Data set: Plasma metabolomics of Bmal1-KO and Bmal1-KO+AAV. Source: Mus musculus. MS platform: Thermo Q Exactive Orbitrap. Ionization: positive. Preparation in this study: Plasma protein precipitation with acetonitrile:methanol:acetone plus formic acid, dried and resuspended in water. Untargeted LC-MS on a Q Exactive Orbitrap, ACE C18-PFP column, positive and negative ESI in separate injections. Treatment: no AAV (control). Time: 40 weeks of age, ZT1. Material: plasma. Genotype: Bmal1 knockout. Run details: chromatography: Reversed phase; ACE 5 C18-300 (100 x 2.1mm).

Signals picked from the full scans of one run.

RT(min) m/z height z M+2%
0.62 86.993 1.0e7 1 16
0.62 143.996 9.8e6 1 -
0.62 102.970 8.3e6 1 1
0.62 88.023 7.2e6 - -
0.62 132.998 5.4e6 1 -
0.62 107.001 2.8e6 - -
0.62 120.981 1.7e6 - -
0.62 100.025 1.5e6 - -
0.62 171.991 9.7e5 1 -
0.63 125.986 3.4e7 1 2
0.63 151.035 1.7e7 1 14
0.63 84.960 1.3e7 1 1
0.63 81.521 5.4e6 - -
0.63 156.014 3.9e6 1 15
0.63 167.012 1.2e6 - -
0.63 110.009 6.3e7 1 14
0.63 90.526 3.5e7 1 2
0.63 99.531 5.9e6 - -
0.63 83.536 2.0e6 - -
0.63 82.014 1.4e6 - -
0.63 241.999 1.2e6 - -
0.63 174.024 1.1e6 - -
0.63 128.019 9.6e7 1 15
0.63 79.018 3.0e7 - -
0.63 70.013 1.1e7 - -
0.63 146.029 4.2e6 - -
0.63 130.965 2.9e6 1 -
0.63 91.028 2.4e6 - -
0.63 106.004 2.2e6 - -
0.63 114.988 2.0e6 1 19
0.63 79.520 1.5e6 - -
0.63 83.038 1.4e6 - -
0.63 87.994 1.3e6 1 -
0.64 82.537 1.3e7 - -
0.64 218.983 2.2e6 1 26
0.64 214.917 1.2e6 - -
0.64 216.950 2.4e6 1 16
0.65 140.068 2.8e6 1 -
0.65 147.112 4.8e6 1 -
0.65 130.086 1.2e6 1 -
0.66 152.947 2.0e6 - -
0.66 288.921 3.8e6 1 -
0.66 220.934 2.9e6 1 -
0.66 204.956 2.6e6 1 14
0.66 272.943 3.1e6 1 13
0.66 424.895 1.4e6 1 -
0.66 408.918 1.4e6 1 17
0.66 340.931 1.3e6 1 15
0.67 356.908 1.3e6 1 4
0.69 226.951 9.7e7 1 1
0.69 242.925 3.0e7 1 7
0.69 362.925 1.3e7 1 2
0.69 430.912 1.3e7 1 3
0.69 294.938 6.9e6 1 2
0.69 498.900 5.8e6 1 3
0.69 378.899 5.6e6 1 8
0.69 446.886 5.2e6 1 8
0.69 258.898 4.2e6 1 15
0.69 566.887 4.2e6 1 4
0.69 702.861 3.7e6 1 5
0.69 634.874 3.5e6 1 4
0.69 310.912 3.2e6 1 7
0.69 770.849 2.6e6 1 5
0.69 514.874 2.3e6 1 10
0.69 838.836 2.1e6 1 7
0.69 582.861 1.8e6 1 10
0.69 718.835 1.5e6 1 9
0.69 650.848 1.5e6 1 9
0.69 394.873 1.1e6 - -
0.69 786.823 1.0e6 1 11
0.69 462.860 9.7e5 1 16
0.69 90.977 4.6e7 1 -
0.69 158.964 3.3e7 1 1
0.69 106.951 5.9e6 1 8
0.69 174.937 5.1e6 1 8
0.69 122.924 4.9e6 1 15
0.69 624.845 1.4e6 - -
0.69 692.832 1.3e6 1 36
0.70 352.896 4.9e6 1 32
0.70 420.883 4.2e6 1 34
0.70 488.871 2.1e6 - -
0.70 436.857 1.7e6 - -
0.70 556.858 1.5e6 - -
0.70 410.855 2.8e6 1 64
0.70 284.909 2.3e6 - -
0.70 368.870 2.0e6 - -
0.70 478.842 1.6e6 - -
0.70 426.829 1.4e6 - -
0.70 546.829 1.1e6 - -
0.70 300.883 1.0e6 - -
0.70 480.839 9.9e5 - -
0.70 216.922 3.9e7 1 32
0.70 232.896 1.8e7 1 38
0.70 248.870 4.0e6 1 45
0.70 191.076 2.8e6 - -
0.70 342.867 2.7e6 - -
0.70 344.864 1.6e6 - -
0.70 358.841 1.3e6 - -
0.70 468.813 1.1e6 - -
0.70 470.811 1.1e6 - -
0.70 428.826 9.4e5 - -
0.71 274.881 2.5e6 - -
0.71 148.935 2.2e6 - -
0.71 400.826 2.0e6 - -
0.71 402.823 1.9e6 - -
0.71 276.877 1.7e6 - -
0.71 418.797 1.2e6 - -
0.71 416.800 1.2e6 - -
0.71 460.782 1.1e6 - -
0.71 360.838 1.1e6 - -
0.71 292.851 1.0e6 - -
0.71 206.893 1.2e7 1 64
0.71 392.794 1.8e6 - -
0.71 332.839 1.6e6 - -
0.71 290.854 1.5e6 - -
0.71 334.836 1.5e6 - -
0.71 390.797 1.4e6 - -
0.71 350.810 1.3e6 - -
0.71 266.849 3.3e6 - -
0.71 207.050 2.2e6 1 8
0.71 210.887 1.2e6 - -
0.71 348.813 1.2e6 - -
0.71 322.810 1.1e6 - -
0.71 268.846 1.0e6 - -
0.71 450.753 1.0e6 - -
0.72 80.948 2.8e7 - -
0.72 82.945 1.0e7 - -
0.72 222.867 8.8e6 1 68
0.72 264.852 3.5e6 - -
0.72 282.823 2.5e6 - -
0.72 408.768 1.7e6 - -
0.72 324.807 1.6e6 - -
0.72 406.771 1.3e6 - -
0.72 226.861 1.3e6 - -
0.72 382.765 1.2e6 - -
0.72 96.922 1.9e7 - -
0.72 98.919 7.1e6 - -
0.72 280.825 2.4e6 - -
0.72 340.781 1.7e6 - -
0.72 398.739 1.5e6 - -
0.72 338.784 1.2e6 - -
0.72 216.014 4.5e6 1 7
0.72 219.082 3.5e6 - -
0.72 200.040 3.1e6 1 -
0.72 238.841 3.0e6 - -
0.72 240.838 2.1e6 - -
0.72 231.988 1.2e6 - -
0.72 400.737 1.0e6 - -
0.73 235.056 2.9e6 - -
0.73 197.100 2.5e6 - -
0.73 116.891 1.7e6 - -
0.73 213.074 1.6e6 - -
0.73 112.896 2.4e7 - -
0.73 114.893 1.4e7 - -
0.73 212.838 2.6e6 - -
0.73 170.854 1.6e6 - -
0.73 172.851 1.2e6 - -
0.73 290.765 1.2e6 - -
0.74 256.820 6.7e6 - -
0.74 138.906 6.1e6 - -
0.74 254.823 5.2e6 - -
0.74 272.794 5.1e6 - -
0.74 140.903 4.6e6 - -
0.74 198.862 4.5e6 - -
0.74 196.865 4.4e6 - -
0.74 270.797 4.0e6 - -
0.74 258.817 3.2e6 - -
0.74 274.791 2.7e6 - -
0.74 214.835 2.7e6 - -
0.74 388.710 2.4e6 - -
0.74 330.752 2.3e6 - -
0.74 314.778 2.3e6 - -
0.74 288.768 2.3e6 - -
0.74 390.708 2.0e6 - -
0.74 154.880 2.0e6 - -
0.74 448.666 1.9e6 - -
0.74 446.669 1.8e6 - -
0.74 372.737 1.6e6 - -
0.74 286.771 1.6e6 - -
0.74 312.781 1.5e6 - -
0.74 332.749 1.5e6 - -
0.74 316.775 1.4e6 - -
0.74 200.859 1.4e6 - -
0.74 404.685 1.4e6 - -
0.74 328.755 1.4e6 - -
0.74 374.734 1.4e6 - -
0.74 156.877 1.4e6 - -
0.74 430.695 1.3e6 - -
0.74 406.682 1.2e6 - -
0.74 386.714 1.2e6 - -
0.74 506.625 1.2e6 - -
0.74 432.692 1.1e6 - -
0.74 464.640 1.1e6 - -
0.74 504.628 1.1e6 - -
0.74 216.833 1.0e6 - -
0.74 462.643 9.8e5 - -
0.74 450.663 9.6e5 - -
0.74 392.705 9.6e5 - -
0.74 126.102 2.6e6 1 -
0.74 156.076 3.5e7 1 -
0.74 185.959 2.8e6 - -
0.74 110.071 2.7e6 1 -
0.75 175.118 3.1e7 1 1
0.75 169.985 7.1e6 1 4
0.75 178.058 5.8e6 1 -
0.75 194.032 3.1e6 1 7
0.75 161.128 1.1e6 1 -
0.75 227.943 1.0e6 - -
0.75 219.026 4.4e7 1 7
0.75 170.092 2.4e7 1 1
0.75 175.143 4.4e6 1 -
0.75 224.112 1.6e6 - -
0.75 124.087 1.4e6 - -
0.75 189.159 8.2e6 1 -
0.75 148.003 6.2e6 1 5
0.75 208.048 1.8e6 - -
0.75 167.021 1.0e6 - -
0.75 84.045 9.8e5 - -
0.76 147.076 7.9e7 1 1
0.76 130.050 3.4e7 1 1
0.76 185.032 2.2e7 1 7
0.76 126.022 1.3e7 1 4
0.76 151.047 6.7e6 1 -
0.76 127.039 5.6e6 1 -
0.76 90.055 5.5e6 1 -
0.76 102.055 2.4e6 1 -
0.76 109.028 9.6e5 - -
0.77 203.052 2.1e8 1 1
0.77 169.058 6.7e7 1 1
0.77 120.065 2.3e7 1 -
0.77 192.074 8.7e6 1 -
0.77 152.031 6.3e6 1 -
0.77 85.029 5.5e6 1 -
0.77 145.049 5.1e6 1 -
0.77 163.060 1.2e6 - -
0.77 74.061 9.7e5 - -
0.77 97.029 5.7e6 1 -
0.77 325.112 2.2e6 1 -
0.77 383.115 1.8e7 1 4
0.77 142.047 6.0e6 1 -
0.78 164.029 4.6e6 - -
0.78 223.092 3.2e6 1 -
0.78 241.102 1.8e6 1 -
0.78 191.040 8.3e6 - -
0.78 261.010 6.5e6 1 30
0.78 106.086 1.1e6 - -
0.78 391.100 3.5e6 1 4
0.78 207.013 3.2e6 1 8
0.78 318.969 2.7e6 1 70
0.78 263.084 2.1e6 1 -
0.78 180.003 1.5e6 - -
0.78 248.998 1.3e6 - -
0.78 407.074 1.2e6 1 9
0.78 376.927 9.7e5 1 101
0.79 212.838 1.6e6 - -
0.79 214.835 1.6e6 - -
0.79 229.048 1.3e6 1 -
0.79 245.073 5.0e6 1 1
0.79 280.091 1.7e7 1 1
0.79 296.065 1.0e7 1 7
0.79 112.896 3.9e6 - -
0.79 258.109 3.3e6 1 -
0.79 261.047 2.8e6 1 7
0.79 138.906 2.2e6 - -
0.79 114.893 2.0e6 - -
0.79 140.903 1.6e6 - -
0.79 98.919 1.5e6 - -
0.79 272.794 1.4e6 - -
0.79 270.796 1.0e6 - -
0.80 121.072 1.1e8 1 -
0.80 198.123 7.4e6 1 -
0.80 122.069 1.5e6 - -
0.80 256.820 1.5e6 - -
0.80 148.060 1.4e6 - -
0.80 254.823 1.2e6 - -
0.80 220.105 3.4e6 1 -
0.80 120.102 1.5e6 - -
0.80 236.079 1.9e6 1 7
0.80 143.054 1.9e6 - -
0.80 150.112 1.0e6 - -
0.80 225.033 9.6e5 1 -
0.81 83.022 6.0e7 1 -
0.81 214.058 8.8e6 1 7
0.81 198.084 1.7e7 1 1
0.81 98.996 1.4e6 - -
0.81 220.066 5.3e6 - -
0.81 236.040 2.3e6 1 7
0.82 90.977 1.9e6 - -
0.82 176.102 1.7e7 1 -
0.82 159.076 6.5e6 1 -
0.83 156.042 6.2e6 1 7
0.83 140.068 8.0e6 1 -
0.83 115.037 7.1e6 1 -
0.84 188.175 3.1e7 1 -
0.84 257.146 5.7e6 1 -
0.84 235.164 2.5e6 1 -
0.84 305.254 1.7e6 1 -
0.85 181.033 4.2e7 1 1
0.85 203.015 1.6e7 1 1
0.85 197.007 3.5e6 1 7
0.85 218.988 3.4e6 1 7
0.85 260.973 3.4e6 1 33
0.85 318.931 2.0e6 1 64
0.85 276.947 1.9e6 1 37
0.85 173.092 1.5e6 1 -
0.85 383.040 1.3e6 1 -
0.85 334.905 1.2e6 1 68
0.85 118.086 1.5e8 1 -
0.85 159.051 1.0e7 1 1
0.85 238.991 3.1e6 1 31
0.85 116.046 3.0e6 1 18
0.85 254.965 9.5e5 - -
0.86 221.185 1.9e7 1 1
0.87 351.125 1.0e6 1 -
0.87 104.107 1.3e8 1 -
0.87 187.057 7.0e7 1 1
0.87 203.031 2.9e6 1 7
0.87 99.044 1.0e6 1 -
0.88 245.015 1.1e6 1 36
0.88 129.054 3.3e6 1 -
0.88 243.183 1.9e6 1 33
0.89 82.945 1.4e6 - -
0.90 116.071 1.1e8 1 -
0.90 138.052 2.2e6 1 -
0.90 82.945 1.2e6 - -
0.90 70.066 1.7e6 1 -
0.92 257.073 1.0e6 1 -
0.92 365.104 1.5e6 1 -
0.94 141.958 3.0e6 - -
0.94 154.058 1.1e7 1 -
0.94 170.032 4.3e6 1 7
0.94 136.048 3.5e6 1 -
0.94 176.040 1.5e6 - -
0.94 159.968 9.6e5 - -
0.95 135.095 1.9e7 1 -
0.95 162.076 7.2e6 1 -
0.95 137.070 6.7e6 1 -
0.95 239.063 1.8e6 1 -
0.95 184.057 1.1e6 - -
0.95 132.076 4.7e8 1 -
0.95 133.073 5.1e6 - -
0.95 90.055 2.4e6 1 -
0.95 339.037 1.3e6 1 -
0.95 144.065 1.0e6 - -
0.95 217.081 6.6e6 1 1
0.95 76.076 2.6e6 1 -
0.95 151.143 1.5e6 - -
0.95 193.154 1.3e6 - -
0.96 263.145 5.3e6 1 -
0.96 249.155 3.9e6 1 1
0.96 337.060 2.8e6 1 -
0.96 317.055 2.6e6 1 -
0.96 346.008 1.2e6 - -
0.96 353.034 9.6e5 1 6
0.96 207.145 1.7e6 - -
0.97 227.124 1.8e6 1 -
0.97 114.066 2.9e7 1 -
0.97 629.150 1.2e6 1 -
0.98 315.079 5.4e7 1 2
0.98 331.053 9.0e6 1 8
0.98 190.118 2.2e6 1 -
0.99 138.055 2.4e6 1 -
1.00 102.055 1.4e6 - -
1.00 293.097 6.7e8 1 2
1.00 162.112 3.1e8 1 1
1.00 235.092 2.7e7 1 2
1.00 132.066 4.1e6 - -
1.00 163.110 1.2e6 - -
1.01 160.060 1.2e7 - -
1.01 247.092 3.5e6 - -
1.03 175.107 2.8e6 1 -
1.05 249.107 3.5e6 1 3
1.05 189.086 1.2e7 1 1
1.05 177.086 4.7e6 - -
1.05 131.081 9.4e5 - -
1.06 187.071 2.1e6 1 -
1.06 159.076 1.1e6 - -
1.07 203.150 7.1e6 1 -
1.10 144.102 1.1e7 1 -
1.10 217.068 1.0e6 1 -
1.13 159.969 1.5e6 - -
1.15 226.118 6.9e6 1 -
1.15 198.087 2.7e6 1 -
1.15 174.087 5.0e6 1 -
1.16 140.068 1.2e7 - -
1.16 235.164 1.1e6 - -
1.16 119.083 4.4e6 - -
1.16 162.049 1.1e6 - -
1.16 118.086 1.5e9 1 -
1.16 72.081 1.6e8 1 -
1.18 230.095 3.5e7 1 4
1.18 252.076 1.7e6 1 -
1.18 361.164 1.3e6 1 -
1.18 459.184 1.2e6 1 -
1.18 268.050 2.5e6 1 10
1.18 186.105 1.1e6 - -
1.20 141.958 7.7e6 - -
1.20 182.985 1.5e6 - -
1.23 217.117 3.2e6 1 2
1.23 160.096 1.1e6 1 -
